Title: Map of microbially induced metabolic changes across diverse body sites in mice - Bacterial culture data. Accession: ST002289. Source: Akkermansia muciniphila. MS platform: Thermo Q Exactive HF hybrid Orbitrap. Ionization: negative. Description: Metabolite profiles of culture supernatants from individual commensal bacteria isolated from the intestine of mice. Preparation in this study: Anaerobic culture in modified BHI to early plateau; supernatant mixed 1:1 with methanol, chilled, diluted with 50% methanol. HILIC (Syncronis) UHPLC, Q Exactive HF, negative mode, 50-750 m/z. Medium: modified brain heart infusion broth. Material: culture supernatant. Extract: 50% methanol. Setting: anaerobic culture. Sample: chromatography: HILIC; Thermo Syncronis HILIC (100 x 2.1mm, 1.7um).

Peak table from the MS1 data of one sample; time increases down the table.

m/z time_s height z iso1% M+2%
114.949 517 2.3e4 - - -
372.223 517 1.9e4 - - -
84.009 517 1.9e4 - - -
333.058 517 1.9e4 - - -
133.050 517 1.5e4 - - -
207.050 517 1.5e4 - - -
200.934 517 1.4e4 - - -
118.926 517 1.4e4 - - -
115.020 517 1.2e4 - - -
159.938 517 1.2e4 - - -
335.156 517 1.1e4 - - -
179.055 517 1.0e4 - - -
175.060 517 9.2e3 - - -
416.250 517 8.1e3 - - -
402.234 517 7.7e3 - - -
359.192 517 7.6e3 - - -
196.901 517 7.5e3 - - -
119.976 517 6.9e3 - - -
89.008 517 6.4e3 - - -
331.197 518 5.0e4 1 15 -
406.218 518 2.1e4 - - -
462.182 518 1.9e4 - - -
310.151 518 1.8e4 - - -
185.090 518 1.5e4 - - -
317.145 518 1.4e4 - - -
224.067 518 1.2e4 - - -
262.019 518 1.1e4 - - -
270.156 518 1.1e4 - - -
146.931 518 8.3e3 - - -
291.027 518 8.2e3 - - -
135.026 518 7.2e3 - - -
242.150 519 5.0e4 - - -
322.043 519 2.9e4 - - -
172.946 519 2.8e4 - - -
373.207 519 2.4e4 1 21 -
389.130 519 1.4e4 - - -
244.967 519 1.2e4 - - -
364.070 519 1.2e4 - - -
155.951 519 9.5e3 - - -
171.040 519 7.6e3 - - -
